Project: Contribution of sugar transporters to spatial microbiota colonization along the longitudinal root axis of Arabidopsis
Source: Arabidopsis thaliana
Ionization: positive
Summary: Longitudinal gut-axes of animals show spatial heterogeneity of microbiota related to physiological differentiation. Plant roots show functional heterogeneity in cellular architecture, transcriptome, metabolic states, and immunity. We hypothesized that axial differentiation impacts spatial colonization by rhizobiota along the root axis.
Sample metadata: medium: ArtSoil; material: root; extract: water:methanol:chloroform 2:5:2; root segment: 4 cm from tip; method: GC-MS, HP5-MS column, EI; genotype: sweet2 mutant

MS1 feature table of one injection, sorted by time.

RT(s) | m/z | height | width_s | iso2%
383 | 237.0 | 1.7e3 | 1 | -
384 | 281.0 | 3.1e3 | 1 | 19
384 | 111.0 | 2.3e3 | 1 | -
385 | 124.0 | 1.9e3 | 1 | -
385 | 123.0 | 1.2e3 | 2 | -
387 | 173.1 | 4.4e3 | 2 | -
388 | 159.0 | 1.3e3 | 2 | -
388 | 129.0 | 3.1e3 | 3 | -
388 | 117.0 | 7.7e3 | 2 | -
388 | 145.1 | 7.3e3 | 1 | -
388 | 160.0 | 6.3e3 | 2 | 7
388 | 144.0 | 3.7e3 | 1 | -
388 | 109.0 | 1.7e3 | 3 | -
388 | 98.1 | 4.7e3 | 2 | -
388 | 83.0 | 4.1e3 | 2 | -
388 | 146.1 | 3.4e3 | 2 | -
391 | 154.0 | 4.3e3 | 1 | -
391 | 143.9 | 1.4e3 | 2 | -
392 | 170.0 | 1.0e4 | 1 | -
392 | 288.0 | 1.3e3 | 1 | -
392 | 217.0 | 3.6e3 | 2 | 14
392 | 120.0 | 3.2e3 | 1 | -
392 | 102.0 | 1.4e3 | 3 | -
393 | 121.0 | 1.5e3 | 2 | -
395 | 173.0 | 2.3e3 | 1 | -
395 | 95.0 | 1.3e3 | 2 | -
396 | 156.1 | 1.5e3 | 2 | -
397 | 197.9 | 1.3e3 | 2 | -
397 | 187.1 | 7.2e3 | 3 | -
397 | 296.0 | 1.5e3 | 1 | -
398 | 129.0 | 9.2e3 | 1 | -
398 | 143.0 | 7.2e3 | 2 | -
398 | 160.0 | 5.3e3 | 1 | -
398 | 109.0 | 4.7e3 | 1 | -
398 | 111.0 | 4.5e3 | 1 | -
398 | 146.1 | 3.6e3 | 3 | -
398 | 67.0 | 3.1e3 | 3 | -
398 | 61.0 | 2.7e3 | 2 | -
398 | 144.1 | 2.0e3 | 1 | -
398 | 93.0 | 1.9e3 | 3 | -
398 | 115.0 | 7.4e3 | 1 | -
398 | 173.0 | 3.4e3 | 1 | -
398 | 95.0 | 2.0e3 | 2 | -
398 | 161.0 | 1.5e3 | 2 | -
398 | 68.1 | 1.3e3 | 3 | -
398 | 157.0 | 1.2e3 | 2 | -
398 | 99.1 | 6.2e3 | 1 | -
398 | 112.1 | 5.1e3 | 2 | -
398 | 98.1 | 4.1e3 | 2 | -
398 | 170.1 | 2.2e3 | 1 | -
398 | 128.0 | 2.0e3 | 2 | -
398 | 155.0 | 1.3e3 | 1 | -
400 | 136.0 | 2.9e3 | 2 | -
400 | 151.9 | 1.4e3 | 2 | -
401 | 244.0 | 6.5e3 | 1 | 7
401 | 151.0 | 3.5e3 | 1 | -
401 | 274.0 | 1.2e3 | 1 | -
401 | 83.0 | 3.4e3 | 2 | -
401 | 61.0 | 3.1e3 | 2 | -
401 | 98.1 | 2.7e3 | 3 | -
401 | 152.0 | 1.3e3 | 2 | -
401 | 112.1 | 6.0e3 | 2 | -
401 | 89.0 | 5.0e3 | 2 | -
401 | 111.0 | 3.0e3 | 2 | -
401 | 101.0 | 1.9e3 | 3 | -
401 | 101.9 | 1.5e3 | 3 | -
402 | 82.0 | 1.2e3 | 3 | -
402 | 190.1 | 4.3e3 | 2 | -
402 | 99.1 | 2.7e3 | 2 | -
402 | 128.0 | 2.0e3 | 2 | -
402 | 94.0 | 1.7e3 | 2 | -
402 | 114.0 | 1.6e3 | 1 | -
402 | 70.1 | 7.5e3 | 3 | -
402 | 84.1 | 6.4e3 | 2 | -
402 | 113.1 | 4.3e3 | 2 | -
402 | 100.0 | 3.7e3 | 2 | -
402 | 218.0 | 2.4e3 | 2 | -
402 | 191.0 | 1.8e3 | 3 | -
403 | 204.0 | 2.9e3 | 1 | -
405 | 217.0 | 1.4e3 | 2 | -
406 | 113.0 | 1.7e3 | 4 | -
407 | 85.1 | 5.2e3 | 3 | -
407 | 71.1 | 8.5e3 | 3 | -
408 | 155.0 | 1.8e3 | 2 | -
410 | 214.0 | 1.9e3 | 2 | -
410 | 197.9 | 1.2e3 | 1 | -
410 | 183.0 | 1.8e3 | 2 | -
412 | 278.1 | 4.0e3 | 2 | 19
412 | 151.0 | 1.9e3 | 2 | -
412 | 240.0 | 7.7e3 | 1 | 9
412 | 155.0 | 7.6e3 | 2 | 13
412 | 225.0 | 7.3e3 | 2 | 15
412 | 332.0 | 4.8e3 | 2 | 14
412 | 221.1 | 4.5e3 | 1 | 17
412 | 205.0 | 3.1e3 | 1 | -
412 | 88.0 | 3.1e3 | 3 | -
412 | 208.9 | 1.3e3 | 2 | -
412 | 176.0 | 1.3e3 | 1 | -
413 | 204.0 | 2.3e3 | 1 | -
413 | 105.0 | 5.0e3 | 3 | -
413 | 93.0 | 4.5e3 | 2 | -
413 | 140.1 | 3.5e3 | 2 | -
413 | 121.0 | 3.4e3 | 2 | -
413 | 101.1 | 3.3e3 | 2 | -
413 | 109.0 | 2.5e3 | 2 | -
413 | 138.1 | 1.0e4 | 2 | -
413 | 81.1 | 9.0e3 | 2 | -
413 | 95.1 | 9.0e3 | 2 | -
413 | 67.0 | 8.9e3 | 2 | -
413 | 141.1 | 8.5e3 | 1 | -
413 | 123.1 | 7.8e3 | 2 | -
413 | 80.0 | 6.8e3 | 2 | -
413 | 94.1 | 6.6e3 | 1 | -
413 | 68.1 | 5.5e3 | 2 | -
413 | 111.1 | 5.3e3 | 2 | -
413 | 108.0 | 4.6e3 | 2 | -
413 | 112.0 | 4.4e3 | 2 | -
413 | 114.1 | 3.1e3 | 2 | -
413 | 65.0 | 2.3e3 | 2 | -
413 | 168.0 | 1.4e3 | 2 | -
415 | 207.0 | 5.1e3 | 2 | 21
415 | 265.0 | 3.3e3 | 1 | -
415 | 248.9 | 2.3e3 | 2 | -
415 | 325.1 | 8.0e3 | 1 | 22
415 | 191.0 | 2.3e3 | 2 | -
415 | 192.9 | 1.6e3 | 2 | -
416 | 129.0 | 2.8e3 | 2 | -
416 | 228.0 | 7.0e3 | 1 | 10
417 | 67.0 | 9.0e3 | 2 | -
417 | 138.1 | 8.7e3 | 1 | -
417 | 95.1 | 8.1e3 | 1 | -
417 | 80.0 | 6.9e3 | 2 | -
417 | 112.1 | 4.9e3 | 1 | -
417 | 140.1 | 3.4e3 | 2 | -
417 | 65.0 | 2.4e3 | 2 | -
417 | 122.1 | 9.7e3 | 1 | -
417 | 123.1 | 7.6e3 | 1 | -
417 | 141.1 | 7.4e3 | 1 | -
417 | 94.1 | 6.7e3 | 1 | -
417 | 93.0 | 4.6e3 | 2 | -
417 | 111.1 | 4.4e3 | 2 | -
417 | 108.0 | 4.3e3 | 2 | -
417 | 105.0 | 3.9e3 | 2 | -
417 | 121.0 | 3.4e3 | 1 | -
417 | 101.0 | 3.5e3 | 2 | -
419 | 168.0 | 1.4e3 | 3 | -
419 | 182.1 | 2.5e3 | 2 | -
419 | 113.1 | 7.8e3 | 2 | -
419 | 115.0 | 2.6e3 | 4 | -
420 | 171.0 | 9.3e3 | 2 | -
420 | 156.0 | 4.0e3 | 2 | -
420 | 102.0 | 2.2e3 | 3 | -
420 | 144.0 | 1.9e3 | 2 | -
420 | 167.0 | 1.6e3 | 2 | -
420 | 159.0 | 1.4e3 | 1 | -
420 | 152.9 | 1.3e3 | 3 | -
420 | 240.0 | 1.2e3 | 2 | -
420 | 181.0 | 1.2e3 | 1 | -
420 | 210.0 | 8.8e3 | 2 | -
420 | 68.0 | 7.9e3 | 2 | -
420 | 212.1 | 6.2e3 | 2 | -
420 | 109.0 | 4.9e3 | 2 | -
420 | 143.0 | 4.7e3 | 2 | -
420 | 220.0 | 4.2e3 | 1 | -
420 | 114.0 | 3.8e3 | 2 | -
420 | 185.0 | 3.6e3 | 3 | -
420 | 99.0 | 3.1e3 | 2 | -
420 | 112.0 | 2.9e3 | 2 | -
420 | 252.0 | 2.9e3 | 3 | -
420 | 195.0 | 2.6e3 | 2 | -
420 | 100.0 | 2.6e3 | 5 | -
420 | 161.0 | 2.1e3 | 2 | -
420 | 213.0 | 1.9e3 | 2 | -
420 | 196.0 | 1.8e3 | 2 | -
420 | 206.0 | 1.8e3 | 2 | -
420 | 158.0 | 1.7e3 | 1 | -
420 | 120.0 | 2.1e3 | 2 | -
420 | 116.0 | 1.3e3 | 4 | -
421 | 190.0 | 2.8e3 | 2 | -
421 | 218.9 | 2.0e3 | 1 | -
421 | 175.0 | 1.4e3 | 2 | -
421 | 173.0 | 2.1e3 | 2 | -
421 | 145.0 | 2.1e3 | 2 | -
421 | 204.0 | 1.8e3 | 1 | -
421 | 188.9 | 1.2e3 | 2 | -
423 | 125.0 | 5.2e3 | 1 | -
423 | 169.0 | 3.6e3 | 1 | -
423 | 225.0 | 5.5e3 | 1 | -
423 | 221.1 | 3.1e3 | 2 | -
423 | 162.0 | 1.9e3 | 1 | -
423 | 205.0 | 2.7e3 | 2 | -
423 | 332.0 | 1.4e3 | 2 | -
424 | 341.0 | 1.2e3 | 1 | -
425 | 150.0 | 8.0e3 | 1 | -
425 | 122.0 | 2.4e3 | 2 | -
425 | 124.9 | 1.4e3 | 2 | -
425 | 65.0 | 1.4e3 | 2 | -
425 | 135.9 | 3.0e3 | 2 | -
425 | 92.0 | 1.8e3 | 2 | -
425 | 111.0 | 1.4e3 | 2 | -
428 | 145.1 | 1.0e4 | 2 | -
428 | 176.0 | 9.0e3 | 1 | -
428 | 114.0 | 5.8e3 | 1 | -
428 | 113.0 | 5.7e3 | 2 | -
428 | 66.9 | 4.3e3 | 2 | -
428 | 137.0 | 2.0e3 | 2 | -
428 | 99.0 | 7.8e3 | 2 | -
428 | 151.0 | 6.8e3 | 2 | -
428 | 143.1 | 5.7e3 | 2 | -
428 | 189.1 | 5.4e3 | 1 | -
428 | 129.0 | 3.7e3 | 2 | -
428 | 128.0 | 1.9e3 | 2 | -
428 | 233.1 | 1.6e3 | 1 | -
429 | 177.0 | 4.7e3 | 2 | -
429 | 193.0 | 1.9e3 | 3 | -
429 | 339.0 | 3.8e3 | 1 | 22
429 | 250.9 | 3.5e3 | 2 | -
429 | 323.0 | 2.8e3 | 1 | -
429 | 178.9 | 1.5e3 | 2 | -
429 | 359.0 | 1.4e3 | 1 | -
430 | 248.9 | 2.9e3 | 1 | -
430 | 154.0 | 2.4e3 | 2 | -
430 | 170.0 | 1.8e3 | 1 | -
430 | 265.0 | 1.6e3 | 2 | -
430 | 252.9 | 1.4e3 | 2 | 19
430 | 324.9 | 1.2e3 | 1 | -
430 | 81.0 | 5.5e3 | 2 | -
430 | 111.0 | 5.4e3 | 1 | -
430 | 125.0 | 1.2e3 | 2 | -
430 | 231.0 | 1.3e3 | 1 | -
430 | 142.0 | 9.6e3 | 2 | -
430 | 98.0 | 4.0e3 | 2 | -
430 | 84.1 | 3.8e3 | 3 | -
430 | 112.0 | 3.4e3 | 2 | -
431 | 113.1 | 8.6e3 | 2 | -
433 | 101.0 | 7.3e3 | 1 | -
433 | 116.0 | 4.7e3 | 2 | -
433 | 173.0 | 3.7e3 | 1 | -
433 | 160.0 | 2.6e3 | 2 | -
433 | 145.0 | 1.3e3 | 2 | -
433 | 129.1 | 4.6e3 | 2 | -
433 | 82.0 | 1.5e3 | 2 | -
434 | 111.0 | 3.9e3 | 2 | -
437 | 170.0 | 1.7e3 | 2 | -
437 | 188.0 | 1.6e3 | 2 | -
437 | 165.0 | 3.2e3 | 2 | -
437 | 355.1 | 9.6e3 | 2 | 24
437 | 267.0 | 8.0e3 | 1 | 21
437 | 175.0 | 1.3e3 | 3 | -
437 | 221.0 | 1.3e3 | 2 | -
438 | 167.0 | 1.4e3 | 2 | -
438 | 152.0 | 4.3e3 | 2 | -
439 | 113.0 | 2.5e3 | 2 | -
440 | 99.0 | 4.1e3 | 2 | -
440 | 155.1 | 1.5e3 | 1 | -
440 | 191.0 | 2.9e3 | 2 | -
441 | 116.0 | 2.0e3 | 2 | -
442 | 201.1 | 3.4e3 | 2 | -
442 | 160.0 | 1.8e3 | 1 | -
443 | 145.0 | 1.6e3 | 3 | -
444 | 132.0 | 5.2e3 | 2 | -
444 | 129.0 | 3.4e3 | 2 | -
444 | 95.0 | 1.7e3 | 2 | -
445 | 128.0 | 2.8e3 | 2 | -
445 | 267.9 | 1.3e3 | 2 | -
446 | 355.0 | 4.3e3 | 1 | 29
446 | 266.9 | 3.8e3 | 2 | -
446 | 158.9 | 1.4e3 | 2 | -
447 | 188.0 | 4.8e3 | 1 | -
447 | 114.0 | 2.4e3 | 2 | -
447 | 179.0 | 1.9e3 | 3 | -
447 | 216.1 | 5.9e3 | 1 | 10
447 | 111.0 | 1.3e3 | 3 | -
447 | 116.0 | 1.5e3 | 3 | -
447 | 146.1 | 4.5e3 | 2 | -
448 | 102.0 | 1.8e3 | 2 | -
448 | 129.0 | 2.2e3 | 2 | -
448 | 106.0 | 6.3e3 | 2 | -
448 | 195.0 | 5.0e3 | 1 | -
448 | 178.0 | 3.5e3 | 2 | -
448 | 104.0 | 1.7e3 | 2 | -
448 | 242.0 | 1.7e3 | 1 | -
451 | 89.0 | 3.9e3 | 2 | -
451 | 173.0 | 1.3e3 | 1 | -
451 | 189.0 | 4.0e3 | 2 | -
451 | 251.0 | 6.3e3 | 1 | 18
451 | 191.0 | 6.2e3 | 2 | -
451 | 117.0 | 4.4e3 | 4 | -
451 | 205.0 | 3.4e3 | 1 | -
451 | 191.9 | 1.6e3 | 2 | -
451 | 176.9 | 1.4e3 | 2 | -
451 | 246.9 | 1.4e3 | 2 | -
451 | 234.9 | 1.4e3 | 1 | -
451 | 206.0 | 1.4e3 | 1 | -
451 | 178.9 | 1.2e3 | 2 | -
451 | 202.9 | 1.2e3 | 2 | -
451 | 192.9 | 3.6e3 | 2 | -
451 | 353.1 | 2.9e3 | 1 | -
451 | 87.0 | 2.2e3 | 3 | -
451 | 119.0 | 2.2e3 | 3 | -
451 | 279.0 | 1.7e3 | 2 | -
451 | 221.0 | 1.4e3 | 2 | -
452 | 187.1 | 7.4e3 | 1 | -
452 | 188.1 | 2.4e3 | 1 | -
453 | 355.0 | 2.2e3 | 2 | -
453 | 97.0 | 5.2e3 | 2 | -
453 | 68.0 | 4.0e3 | 2 | -
453 | 82.1 | 3.2e3 | 1 | -
453 | 81.0 | 2.0e3 | 2 | -
453 | 95.0 | 1.6e3 | 3 | -
453 | 180.0 | 1.3e3 | 2 | -
454 | 109.1 | 2.9e3 | 2 | -
454 | 124.0 | 2.5e3 | 2 | -
454 | 96.0 | 1.9e3 | 2 | -
454 | 123.0 | 1.2e3 | 2 | -
454 | 133.0 | 6.8e3 | 2 | -
454 | 163.0 | 6.2e3 | 2 | -
454 | 211.0 | 4.6e3 | 2 | 12
454 | 256.0 | 4.4e3 | 1 | 12
454 | 194.9 | 2.8e3 | 2 | 20
454 | 137.0 | 1.6e3 | 2 | -
454 | 165.0 | 1.5e3 | 2 | -
454 | 164.0 | 1.4e3 | 2 | -
456 | 166.0 | 2.4e3 | 2 | -
456 | 168.0 | 1.5e3 | 1 | -
456 | 151.0 | 3.1e3 | 1 | -
459 | 241.0 | 2.1e3 | 2 | -
459 | 187.0 | 1.5e3 | 2 | -
459 | 355.0 | 1.2e3 | 2 | -
461 | 104.0 | 4.6e3 | 2 | -
461 | 101.1 | 3.0e3 | 2 | -
461 | 171.0 | 2.8e3 | 2 | -
461 | 266.9 | 1.5e3 | 2 | -
461 | 157.0 | 1.3e3 | 2 | -
461 | 103.0 | 9.5e3 | 2 | -
461 | 102.0 | 7.5e3 | 2 | -
461 | 139.0 | 7.5e3 | 2 | -
461 | 146.1 | 7.3e3 | 2 | -
461 | 86.0 | 7.3e3 | 2 | -
461 | 191.1 | 6.6e3 | 2 | 16
461 | 119.1 | 5.9e3 | 2 | 16
461 | 100.0 | 4.6e3 | 2 | -
461 | 101.0 | 3.5e3 | 2 | -
461 | 105.0 | 2.9e3 | 2 | -
461 | 140.0 | 2.6e3 | 2 | -
461 | 116.0 | 2.4e3 | 2 | -
461 | 162.0 | 2.3e3 | 2 | -
461 | 176.0 | 2.0e3 | 2 | -
461 | 61.0 | 2.0e3 | 2 | -
461 | 189.0 | 1.6e3 | 1 | -
461 | 177.0 | 1.3e3 | 1 | -
461 | 188.0 | 1.2e3 | 1 | -
461 | 88.0 | 2.8e3 | 2 | -
462 | 253.0 | 5.0e3 | 2 | 14
462 | 225.0 | 2.1e3 | 1 | -
462 | 227.0 | 1.5e3 | 2 | -
462 | 236.9 | 1.4e3 | 2 | -
463 | 188.0 | 1.3e3 | 1 | -
463 | 216.0 | 1.7e3 | 2 | -
464 | 96.0 | 2.1e3 | 2 | -
464 | 97.1 | 8.3e3 | 2 | -
464 | 140.1 | 6.7e3 | 2 | -
464 | 82.1 | 5.1e3 | 2 | -
464 | 67.0 | 4.0e3 | 2 | -
464 | 68.1 | 3.4e3 | 2 | -
464 | 111.1 | 2.8e3 | 2 | -
464 | 65.0 | 1.2e3 | 2 | -
465 | 146.1 | 2.4e3 | 1 | -
467 | 89.0 | 2.3e3 | 2 | -
467 | 145.0 | 1.2e3 | 2 | -
468 | 155.1 | 1.7e3 | 2 | -
468 | 150.0 | 2.2e3 | 3 | -
468 | 228.0 | 1.2e3 | 2 | -
469 | 112.0 | 9.9e3 | 2 | -
469 | 82.0 | 2.6e3 | 2 | -
469 | 68.0 | 1.2e3 | 4 | -
469 | 181.0 | 6.5e3 | 2 | -
469 | 152.0 | 1.3e3 | 2 | -
470 | 169.0 | 1.9e3 | 2 | -
472 | 84.1 | 4.8e3 | 2 | -
472 | 89.0 | 2.4e3 | 2 | -
472 | 216.1 | 1.7e3 | 1 | -
472 | 145.0 | 1.3e3 | 2 | -
473 | 146.0 | 2.1e3 | 2 | -
473 | 171.0 | 1.1e3 | 2 | -
474 | 98.1 | 8.3e3 | 2 | -
474 | 113.1 | 7.1e3 | 2 | -
474 | 112.1 | 6.9e3 | 2 | -
474 | 99.1 | 6.0e3 | 2 | -
474 | 169.1 | 1.8e3 | 1 | -
475 | 124.0 | 1.4e3 | 1 | -
475 | 214.1 | 3.0e3 | 1 | -
475 | 95.0 | 2.4e3 | 4 | -
475 | 63.0 | 3.0e3 | 2 | -
475 | 120.0 | 1.8e3 | 2 | -
475 | 121.0 | 1.5e3 | 1 | -
475 | 92.0 | 1.2e3 | 2 | -
476 | 91.0 | 4.9e3 | 2 | -
476 | 116.0 | 4.8e3 | 1 | -
476 | 108.0 | 4.0e3 | 2 | -
